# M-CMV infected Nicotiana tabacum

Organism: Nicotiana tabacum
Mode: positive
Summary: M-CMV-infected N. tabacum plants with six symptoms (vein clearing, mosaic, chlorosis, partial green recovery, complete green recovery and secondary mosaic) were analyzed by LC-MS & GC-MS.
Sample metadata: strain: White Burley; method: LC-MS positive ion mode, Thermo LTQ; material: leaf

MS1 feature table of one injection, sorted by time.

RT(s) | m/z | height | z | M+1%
365 | 209.1 | 3.9e4 | - | -
365 | 911.7 | 3.2e4 | - | -
365 | 901.0 | 2.6e4 | - | -
365 | 634.7 | 2.0e4 | - | -
365 | 208.1 | 2.0e4 | - | -
365 | 822.7 | 1.9e4 | - | -
365 | 926.8 | 1.9e4 | - | -
365 | 953.6 | 1.9e4 | 1 | 78
365 | 207.1 | 1.8e4 | - | -
365 | 376.6 | 1.8e4 | - | -
365 | 925.9 | 1.6e4 | - | -
365 | 633.7 | 1.5e4 | - | -
365 | 985.1 | 1.5e4 | - | -
365 | 744.7 | 1.5e4 | - | -
365 | 741.8 | 1.4e4 | - | -
365 | 830.7 | 1.3e4 | - | -
366 | 853.8 | 3.0e4 | - | -
366 | 943.8 | 2.6e4 | - | -
366 | 747.9 | 2.2e4 | - | -
366 | 816.0 | 1.8e4 | - | -
366 | 856.1 | 1.7e4 | - | -
366 | 898.8 | 1.6e4 | - | -
366 | 739.8 | 1.4e4 | - | -
366 | 862.9 | 3.4e4 | - | -
366 | 825.8 | 2.7e4 | - | -
366 | 895.7 | 1.7e4 | - | -
366 | 688.7 | 1.6e4 | - | -
366 | 414.4 | 1.5e4 | - | -
366 | 433.4 | 1.3e4 | - | -
367 | 689.5 | 6.0e4 | 1 | 33
367 | 825.0 | 2.0e4 | - | -
367 | 688.3 | 2.0e4 | - | -
367 | 459.4 | 2.0e4 | - | -
367 | 196.7 | 1.5e4 | - | -
367 | 827.4 | 4.6e4 | - | -
367 | 905.3 | 4.6e4 | - | -
367 | 454.1 | 3.9e4 | - | -
367 | 426.2 | 2.3e4 | - | -
367 | 531.0 | 1.5e4 | - | -
367 | 757.8 | 1.5e4 | - | -
368 | 695.1 | 3.3e4 | - | -
368 | 556.4 | 1.9e4 | - | -
368 | 767.8 | 1.6e4 | - | -
368 | 613.4 | 5.4e4 | 1 | 48
368 | 628.6 | 3.6e4 | 1 | 39
368 | 617.6 | 2.1e4 | - | -
368 | 823.9 | 1.8e4 | - | -
368 | 885.3 | 3.9e4 | - | -
368 | 615.2 | 2.6e4 | - | -
368 | 627.9 | 2.0e4 | - | -
368 | 536.2 | 1.7e4 | - | -
368 | 999.7 | 1.4e4 | - | -
369 | 902.8 | 6.8e4 | - | -
369 | 904.3 | 6.1e4 | - | -
369 | 892.3 | 1.6e4 | - | -
369 | 794.6 | 1.4e4 | - | -
369 | 891.3 | 1.3e4 | - | -
369 | 907.2 | 5.7e4 | - | -
369 | 876.8 | 5.3e4 | - | -
369 | 589.6 | 3.3e4 | 1 | 30
369 | 607.8 | 2.9e4 | - | -
369 | 223.4 | 2.5e4 | - | -
369 | 295.8 | 2.2e4 | - | -
369 | 835.4 | 2.0e4 | - | -
369 | 984.1 | 1.9e4 | - | -
369 | 388.3 | 1.9e4 | - | -
369 | 197.1 | 1.7e4 | - | -
369 | 783.6 | 1.5e4 | - | -
370 | 667.6 | 4.4e4 | - | -
370 | 795.8 | 4.0e4 | - | -
370 | 981.3 | 3.5e4 | 1 | 86
370 | 634.1 | 3.5e4 | - | -
370 | 980.1 | 3.1e4 | - | -
370 | 766.4 | 2.4e4 | - | -
370 | 911.4 | 2.2e4 | 1 | 62
370 | 160.3 | 2.1e4 | - | -
370 | 684.3 | 1.8e4 | 1 | 68
370 | 863.7 | 1.7e4 | - | -
370 | 913.8 | 1.7e4 | - | -
370 | 923.6 | 1.4e4 | - | -
370 | 634.5 | 5.0e4 | 1 | 48
370 | 391.2 | 4.0e4 | - | -
370 | 669.4 | 3.0e4 | 1 | 43
370 | 959.7 | 2.1e4 | - | -
370 | 784.6 | 1.6e4 | - | -
370 | 987.7 | 1.3e4 | - | -
371 | 850.7 | 6.2e4 | 1 | 71
371 | 192.1 | 2.9e4 | - | -
371 | 896.6 | 2.0e4 | - | -
371 | 295.3 | 1.8e4 | - | -
371 | 301.3 | 2.3e4 | - | -
371 | 698.5 | 2.2e4 | - | -
371 | 392.3 | 2.0e4 | - | -
371 | 309.3 | 1.6e4 | - | -
371 | 732.7 | 1.4e4 | - | -
371 | 824.8 | 1.4e4 | - | -
371 | 232.1 | 1.4e4 | - | -
371 | 759.5 | 1.3e4 | - | -
372 | 668.4 | 6.2e4 | - | -
372 | 875.9 | 3.0e4 | - | -
